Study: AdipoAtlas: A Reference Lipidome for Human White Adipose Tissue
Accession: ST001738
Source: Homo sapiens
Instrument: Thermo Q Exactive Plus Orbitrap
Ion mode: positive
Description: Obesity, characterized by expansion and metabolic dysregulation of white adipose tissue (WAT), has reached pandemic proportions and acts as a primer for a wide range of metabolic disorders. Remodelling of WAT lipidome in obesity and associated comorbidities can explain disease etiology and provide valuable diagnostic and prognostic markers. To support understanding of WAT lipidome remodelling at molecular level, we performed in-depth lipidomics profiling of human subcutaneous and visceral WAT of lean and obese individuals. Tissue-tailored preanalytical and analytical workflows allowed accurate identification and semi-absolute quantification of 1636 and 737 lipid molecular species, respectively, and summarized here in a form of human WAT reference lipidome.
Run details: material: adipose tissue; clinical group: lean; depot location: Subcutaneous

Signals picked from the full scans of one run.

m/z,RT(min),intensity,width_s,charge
102.128,0.52,1.9e8,3,1
102.128,0.57,1.9e8,4,1
102.128,0.60,1.8e8,3,1
102.128,0.62,1.9e8,3,1
102.128,0.63,1.8e8,3,1
102.128,0.66,1.9e8,5,1
102.128,0.70,1.9e8,4,-
102.128,0.76,1.9e8,3,1
102.128,0.78,1.9e8,7,1
102.128,0.81,1.9e8,3,1
102.128,0.85,1.9e8,4,1
102.128,0.89,1.9e8,4,1
102.128,0.94,1.9e8,5,1
102.128,1.05,1.8e8,2,1
102.128,1.08,1.9e8,6,-
102.128,1.20,1.8e8,3,1
102.128,1.27,1.8e8,3,-
102.128,1.32,1.8e8,3,-
102.128,1.33,1.9e8,6,-
102.128,1.40,1.9e8,3,1
102.128,1.45,1.9e8,4,-
102.128,1.49,1.9e8,2,1
102.128,1.51,1.8e8,2,1
102.128,1.52,1.9e8,2,1
102.128,1.59,1.9e8,3,1
102.128,1.64,1.9e8,3,1
102.128,1.67,1.8e8,2,-
102.128,1.68,1.8e8,4,-
102.128,1.70,1.9e8,3,-
102.128,1.72,1.8e8,3,1
102.128,1.80,1.9e8,8,1
102.128,1.87,1.9e8,5,1
102.128,1.95,1.9e8,5,1
102.128,1.98,1.8e8,2,1
102.128,2.01,1.9e8,7,-
102.128,2.10,1.8e8,6,1
102.128,2.16,1.8e8,3,1
102.128,2.29,1.8e8,9,1
102.128,2.38,1.8e8,2,-
102.128,2.40,1.8e8,3,-
102.128,2.43,1.8e8,2,1
102.128,2.45,1.8e8,2,-
102.128,2.47,1.8e8,2,1
102.128,2.55,1.8e8,8,-
102.128,2.65,1.8e8,3,-
102.128,2.68,1.8e8,7,1
102.128,2.82,1.8e8,2,1
102.128,2.91,1.8e8,8,-
102.128,2.99,1.8e8,3,1
102.128,3.00,1.7e8,2,1
102.128,3.11,1.8e8,5,1
102.128,3.14,1.8e8,5,1
102.128,3.22,1.8e8,3,1
102.128,3.33,1.7e8,3,1
102.128,3.41,1.8e8,5,1
102.128,3.46,1.7e8,3,1
102.128,3.48,1.8e8,6,-
102.128,3.60,1.8e8,5,1
102.128,3.69,1.8e8,2,1
102.128,3.79,1.7e8,7,-
102.128,3.81,1.6e8,2,-
102.128,3.82,1.7e8,2,-
102.128,3.86,1.7e8,3,1
102.128,3.90,1.7e8,2,1
102.128,3.92,1.7e8,2,1
102.128,3.94,1.8e8,5,1
102.128,4.01,1.8e8,3,-
102.128,4.02,1.6e8,2,1
102.128,4.10,1.7e8,2,-
102.128,4.13,1.8e8,7,1
102.128,4.25,1.8e8,5,1
102.128,4.27,1.7e8,2,1
102.128,4.29,1.6e8,2,-
102.128,4.31,1.7e8,4,-
102.128,4.38,1.7e8,3,1
102.128,4.40,1.7e8,7,1
102.128,4.52,1.7e8,9,1
102.128,4.53,1.7e8,2,1
102.128,4.67,1.8e8,6,1
102.128,4.70,1.7e8,4,-
102.128,4.74,1.8e8,2,1
102.128,4.76,1.7e8,3,1
102.128,4.78,1.7e8,3,-
102.128,4.81,1.8e8,4,1
102.128,4.85,1.7e8,2,-
102.128,4.90,1.7e8,7,1
102.128,4.98,1.7e8,2,1
102.128,5.05,1.7e8,5,-
102.128,5.10,1.7e8,6,1
102.128,5.18,1.7e8,8,1
102.128,5.20,1.7e8,2,-
102.128,5.30,1.7e8,3,1
102.128,5.32,1.7e8,5,1
102.128,5.35,1.7e8,2,-
102.128,5.36,1.7e8,2,-
102.128,5.43,1.7e8,6,-
102.128,5.53,1.7e8,7,-
102.128,5.56,1.7e8,5,-
102.128,5.63,1.7e8,2,1
102.128,5.65,1.7e8,2,1
102.128,5.68,1.7e8,6,1
102.128,5.80,1.7e8,5,1
102.128,5.92,1.7e8,5,-
102.128,5.99,1.7e8,5,1
102.128,6.07,1.7e8,5,-
102.128,6.12,1.7e8,5,1
102.128,6.19,1.7e8,5,1
102.128,6.30,1.7e8,9,-
102.128,6.42,1.7e8,5,1
102.128,6.51,1.6e8,4,-
102.128,6.53,1.7e8,2,-
102.128,6.55,1.7e8,4,-
102.128,6.57,1.7e8,2,-
102.128,6.58,1.7e8,5,1
102.128,6.65,1.7e8,2,-
102.128,6.70,1.7e8,5,1
102.128,6.75,1.7e8,2,1
102.128,6.76,1.7e8,2,1
102.128,6.80,1.7e8,3,-
102.128,6.82,1.6e8,2,-
102.128,6.83,1.7e8,4,-
102.128,6.92,1.7e8,6,1
102.128,6.96,1.7e8,2,-
102.128,6.99,1.7e8,4,-
102.128,7.02,1.7e8,3,1
102.128,7.09,1.6e8,4,-
102.128,7.14,1.7e8,2,1
102.128,7.17,1.7e8,7,1
102.128,7.20,1.6e8,2,1
102.128,7.27,1.7e8,6,1
102.128,7.32,1.7e8,3,1
102.128,7.36,1.7e8,2,1
102.128,7.51,1.7e8,8,1
102.128,7.56,1.7e8,2,-
102.128,7.58,1.7e8,4,-
102.128,7.59,1.6e8,2,-
102.128,7.64,1.7e8,4,1
102.128,7.68,1.7e8,4,-
102.128,7.72,1.6e8,2,-
102.128,7.82,1.7e8,8,1
102.128,7.85,1.7e8,2,1
102.128,7.89,1.7e8,2,-
102.128,7.96,1.7e8,8,-
102.128,7.99,1.6e8,2,-
102.128,8.04,1.7e8,6,1
102.128,8.12,1.6e8,2,1
102.128,8.17,1.7e8,5,1
102.128,8.23,1.7e8,5,-
102.128,8.28,1.7e8,2,-
102.128,8.33,1.7e8,4,1
102.128,8.40,1.7e8,5,1
102.128,8.44,1.6e8,2,-
102.128,8.50,1.7e8,2,1
102.128,8.53,1.7e8,2,-
102.128,8.55,1.7e8,4,-
102.128,8.59,1.7e8,3,1
102.128,8.62,1.7e8,3,-
102.128,8.68,1.7e8,4,-
102.128,8.75,1.7e8,4,1
102.128,8.79,1.7e8,2,-
102.128,8.87,1.7e8,3,1
102.128,8.92,1.7e8,8,-
102.128,9.01,1.7e8,3,-
102.128,9.06,1.7e8,3,1
102.128,9.08,1.7e8,4,1
102.128,9.14,1.7e8,2,-
102.128,9.22,1.7e8,9,-
102.128,9.28,1.6e8,5,-
102.128,9.42,1.7e8,10,1
102.128,9.51,1.7e8,5,-
102.128,9.63,1.7e8,3,1
102.128,9.68,1.7e8,6,-
102.128,9.76,1.7e8,3,1
102.128,9.81,1.7e8,2,1
102.128,9.87,1.7e8,5,1
102.128,9.89,1.6e8,3,-
102.128,9.95,1.7e8,9,-
102.128,10.02,1.6e8,4,1
102.128,10.06,1.7e8,3,1
102.128,10.12,1.7e8,5,1
102.128,10.19,1.6e8,6,1
102.128,10.29,1.6e8,2,1
102.128,10.34,1.7e8,4,1
102.128,10.50,1.7e8,10,-
102.128,10.53,1.6e8,5,1
102.128,10.58,1.6e8,2,-
102.128,10.61,1.6e8,2,-
102.128,10.66,1.6e8,3,-
102.128,10.70,1.7e8,4,1
102.128,10.73,1.6e8,3,1
102.128,10.77,1.7e8,5,1
102.128,10.84,1.7e8,3,1
102.128,10.91,1.6e8,4,1
102.128,10.94,1.7e8,5,-
102.128,11.13,1.6e8,7,-
102.128,11.18,1.6e8,4,-
102.128,11.23,1.6e8,2,-
102.128,11.25,1.6e8,6,1
102.128,11.32,1.6e8,4,1
102.128,11.45,1.6e8,3,1
